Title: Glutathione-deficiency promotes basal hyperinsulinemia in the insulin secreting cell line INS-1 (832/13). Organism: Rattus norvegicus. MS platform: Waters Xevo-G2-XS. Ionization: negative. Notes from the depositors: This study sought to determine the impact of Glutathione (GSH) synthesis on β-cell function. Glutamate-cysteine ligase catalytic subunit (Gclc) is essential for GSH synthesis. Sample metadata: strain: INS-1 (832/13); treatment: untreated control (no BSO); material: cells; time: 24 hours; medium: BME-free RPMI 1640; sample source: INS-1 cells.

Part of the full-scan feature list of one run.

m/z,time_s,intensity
522.983,426,8.6e3
267.016,426,8.1e3
647.527,426,7.3e3
382.995,426,6.4e4
129.018,426,3.6e4
584.267,426,2.5e4
615.117,426,1.4e4
111.007,426,9.9e3
833.748,426,9.2e3
85.028,426,8.6e3
478.984,426,6.7e3
535.036,426,5.3e3
401.005,427,6.0e4
1169.549,427,4.7e4
537.095,427,1.5e4
365.120,427,1.3e4
267.020,427,7.8e3
344.003,427,6.4e3
237.090,427,5.8e3
294.082,427,3.4e4
580.102,427,1.4e4
133.013,427,9.7e3
434.141,427,9.2e3
191.018,427,7.5e3
132.029,427,6.2e3
136.963,427,6.2e3
604.058,427,2.9e4
389.049,427,2.5e4
480.972,427,2.0e4
487.100,427,1.7e4
619.066,427,6.9e3
416.025,427,6.9e3
547.122,427,5.5e3
240.895,428,4.3e4
239.898,428,1.6e4
98.955,428,1.2e4
79.956,428,6.4e3
174.946,428,6.0e4
239.173,428,5.6e4
296.869,428,2.9e4
406.093,428,2.2e4
154.027,428,1.4e4
220.882,428,1.3e4
306.076,428,1.1e4
473.084,428,5.2e3
254.914,428,7.7e4
542.927,428,2.5e4
394.846,428,1.0e4
386.834,428,7.5e3
360.816,428,5.7e3
706.998,428,5.1e3
436.824,429,5.0e4
474.813,429,4.7e4
216.928,429,3.2e4
471.904,429,2.7e4
358.825,429,1.5e4
456.802,429,1.2e4
691.806,429,1.1e4
496.787,429,8.1e3
447.795,429,7.1e3
80.962,429,6.1e3
377.830,429,5.5e3
572.790,429,5.5e3
416.307,429,5.1e3
611.839,429,5.1e3
554.780,429,7.3e4
418.880,429,5.8e4
177.176,429,5.7e4
652.757,429,5.5e4
415.219,429,5.1e4
336.873,429,3.7e4
198.917,429,3.6e4
426.818,429,3.2e4
178.939,429,2.0e4
438.791,429,1.7e4
335.878,429,1.3e4
300.859,429,1.0e4
656.729,429,8.7e3
516.858,429,8.6e3
267.880,429,8.2e3
498.847,429,8.2e3
536.767,429,7.9e3
281.848,429,6.8e3
282.849,429,6.5e3
412.871,429,5.4e3
444.953,429,2.4e4
218.890,429,1.7e4
317.869,429,1.4e4
656.723,429,7.9e3
320.907,429,7.2e3
282.846,429,6.8e3
400.872,429,6.0e3
180.972,429,5.4e3
376.835,430,3.3e4
237.901,430,1.3e4
299.858,430,1.2e4
600.559,430,1.2e4
156.935,430,9.8e3
698.287,430,9.1e3
241.013,430,9.9e3
299.651,430,6.2e3
478.922,430,5.7e3
259.024,430,3.9e4
497.101,430,2.3e4
505.987,430,7.4e3
396.835,430,7.4e3
331.949,431,2.0e4
649.826,431,1.2e4
290.088,431,7.1e4
527.904,431,6.9e4
509.988,431,4.0e4
613.392,431,2.2e4
300.048,431,1.5e4
482.960,431,1.2e4
429.927,431,1.2e4
174.040,431,1.1e4
340.906,431,1.0e4
349.960,431,8.3e3
699.355,431,6.6e3
411.915,431,6.5e3
354.878,431,5.1e3
210.027,431,4.6e4
370.050,431,2.5e4
112.050,431,2.0e4
331.953,431,2.0e4
192.018,431,1.6e4
329.988,431,1.5e4
271.984,431,1.3e4
421.065,431,1.2e4
491.978,431,1.2e4
649.831,431,1.1e4
447.938,431,1.1e4
569.861,431,9.7e3
480.980,431,8.0e3
313.939,431,7.1e3
640.963,431,6.8e3
273.073,432,1.2e4
367.973,432,1.1e4
449.134,432,6.5e3
307.151,432,1.8e4
291.255,433,1.1e4
347.032,433,5.1e4
540.054,433,3.3e4
170.046,433,1.3e4
430.021,433,8.0e3
293.087,433,6.2e3
188.055,433,5.3e4
445.053,433,1.7e4
170.044,433,1.4e4
298.068,433,1.3e4
248.970,433,6.0e3
433.133,434,2.5e4
264.110,434,2.2e4
215.114,434,2.6e4
335.157,434,6.4e4
621.085,434,6.0e3
410.025,434,5.8e3
317.056,434,2.9e4
566.362,434,2.3e4
282.027,434,1.2e4
588.104,434,1.0e4
380.014,434,6.2e3
282.557,435,1.3e4
541.040,435,7.8e3
420.197,435,2.2e4
403.198,435,1.2e4
565.290,435,1.3e4
384.984,435,8.3e3
331.897,435,5.7e3
268.900,436,4.8e4
427.008,436,6.0e3
325.036,436,4.8e4
314.884,436,1.3e4
248.973,436,7.6e3
1194.592,437,3.9e4
796.060,437,8.9e3
360.104,437,8.7e3
796.053,437,1.0e4
219.979,438,1.1e4
646.084,438,2.0e4
237.987,438,2.0e4
285.071,438,1.1e4
580.174,438,8.0e3
1159.072,438,7.3e3
217.988,438,6.1e3
173.094,438,5.5e3
424.048,438,2.5e4
380.059,438,1.8e4
247.093,438,1.4e4
259.970,438,8.2e3
279.947,438,7.7e3
281.031,438,5.7e3
329.029,439,2.7e4
291.393,439,2.2e4
273.073,439,1.5e4
421.047,439,6.2e3
389.051,439,3.5e4
401.052,439,1.4e4
778.152,439,9.0e3
457.156,439,5.8e3
619.069,439,8.8e3
422.141,439,6.4e3
959.465,439,6.4e3
388.572,439,6.3e3
453.076,440,4.1e4
274.058,440,8.3e3
381.113,440,1.7e4
212.223,440,9.2e3
333.095,440,3.2e4
315.083,440,1.9e4
248.973,440,7.7e3
449.069,440,5.6e3
346.089,441,1.3e4
463.168,441,8.0e3
328.078,441,6.1e3
296.869,441,3.1e4
524.112,441,2.1e4
241.013,441,1.8e4
374.846,441,8.9e3
239.049,441,7.9e3
254.914,442,3.0e4
271.057,442,5.3e4
387.045,442,2.3e4
289.068,442,2.2e4
502.098,442,5.9e3
857.760,442,5.3e3
314.880,442,1.7e4
404.131,442,1.3e4
388.055,442,7.4e3
483.086,442,5.1e3
228.051,443,2.7e4
877.324,443,2.1e4
246.061,443,1.8e4
356.989,443,2.9e4
536.111,443,1.7e4
383.075,443,1.5e4
548.089,443,3.1e4
325.184,443,2.1e4
234.914,443,2.0e4
519.051,443,1.8e4
311.169,443,1.1e4
504.098,443,9.2e3
188.055,443,7.8e3
380.944,443,6.5e3
339.198,443,5.6e3
416.965,443,5.1e3
712.762,444,1.3e4
336.999,444,6.3e3
399.923,444,6.9e4
378.096,444,1.0e4
322.994,444,3.3e4
545.980,444,2.3e4
405.080,444,1.1e4
442.013,444,9.2e3
255.232,444,5.9e3
243.019,445,5.5e4
853.054,445,2.9e4
875.037,445,9.5e3
1023.495,445,6.4e3
565.954,445,5.3e3
448.004,445,3.6e4
390.115,445,2.7e4
427.402,445,6.3e4
503.999,445,3.9e4
427.608,445,2.3e4
467.976,445,1.7e4
485.987,445,1.1e4
328.045,445,1.0e4
263.159,445,7.7e3
404.057,445,7.6e3
386.048,445,7.3e3
430.031,445,6.4e3
428.621,445,6.2e3
262.058,445,1.4e4
372.105,445,1.4e4
244.045,445,1.3e4
134.046,445,1.2e4
187.107,446,2.6e4
629.137,446,1.5e4
631.071,446,9.3e3
440.138,446,1.5e4
146.045,446,1.3e4
537.184,446,1.2e4
467.090,446,1.2e4
975.226,446,9.6e3
128.034,446,7.5e3
397.103,446,5.9e3
268.051,446,5.9e3
814.134,446,5.3e3
346.055,446,3.2e4
396.055,446,2.6e4
276.072,446,1.7e4
561.107,446,1.6e4
493.149,446,1.2e4
376.100,446,8.4e3
1158.292,446,6.5e3
307.151,447,6.3e4
477.190,447,5.5e4
96.968,447,4.6e4
408.123,447,4.2e4
463.169,447,1.3e4
476.192,447,1.0e4
405.128,447,8.2e3
306.076,447,7.0e3
433.198,447,6.5e3
228.063,447,3.7e4
174.040,447,2.7e4
237.090,447,2.2e4
122.983,447,2.1e4
829.236,447,1.8e4
811.226,447,9.1e3
168.278,447,8.6e3
646.169,447,8.6e3
406.182,447,6.3e3
182.058,447,4.0e4
628.157,447,2.7e4
1012.304,447,1.5e4
290.088,447,1.1e4
1195.372,447,1.0e4
204.050,447,9.6e3
286.058,447,5.9e3
445.088,447,5.8e3
994.293,447,5.1e3
308.099,448,5.7e4
132.029,448,2.2e4
186.039,448,7.9e3
565.138,448,7.1e3
362.051,448,7.1e3
274.072,448,6.9e3
309.099,448,6.7e3
300.125,448,6.1e3
314.104,448,5.2e3
315.097,448,2.5e4
867.888,448,8.9e3
133.013,448,8.2e3
274.075,448,7.0e3
431.145,448,5.4e3
289.113,448,5.3e3
366.025,448,8.7e3
301.072,448,6.9e3
316.084,449,3.5e4
438.136,449,6.0e3
190.035,449,5.3e3
184.985,449,2.7e4
285.120,449,7.2e3
275.086,449,4.9e4
292.066,449,5.3e3
166.974,450,2.5e4
148.964,450,2.3e4
1005.164,450,1.1e4
205.035,450,1.1e4
304.115,450,7.7e3
226.942,450,1.2e4
276.076,450,9.7e3
244.951,450,8.3e3
156.935,450,6.3e3
809.726,450,5.8e3
725.176,450,2.3e4
226.939,450,1.2e4
563.120,450,5.3e3
145.097,451,9.3e3
154.974,451,2.6e4
786.047,451,1.4e4
338.136,451,6.8e3
214.943,451,6.0e3
1179.576,451,3.4e4
453.075,451,8.3e3
431.139,451,6.0e3
214.940,451,5.5e3
136.963,452,9.4e3
291.084,452,8.6e3
566.121,452,7.6e3
482.100,452,5.2e4
429.126,452,2.3e4
606.073,452,2.0e4
362.120,452,7.9e3
609.081,452,7.2e3
407.130,452,3.5e4
380.676,452,3.4e4
203.102,452,1.0e4
320.656,452,9.4e3
850.071,452,7.0e3
421.146,453,5.3e4
243.061,453,2.8e4
244.045,453,1.5e4
642.320,453,9.0e3
236.901,453,6.2e3
438.021,453,5.8e3
405.116,453,1.3e4
601.294,453,1.1e4
423.128,453,5.8e3
540.054,453,5.6e3
435.054,453,5.5e3
751.331,453,1.2e4
318.094,453,6.4e3
302.064,454,7.2e4
173.008,454,7.7e4
424.138,454,1.1e4
191.270,455,4.1e4
229.044,455,9.2e3
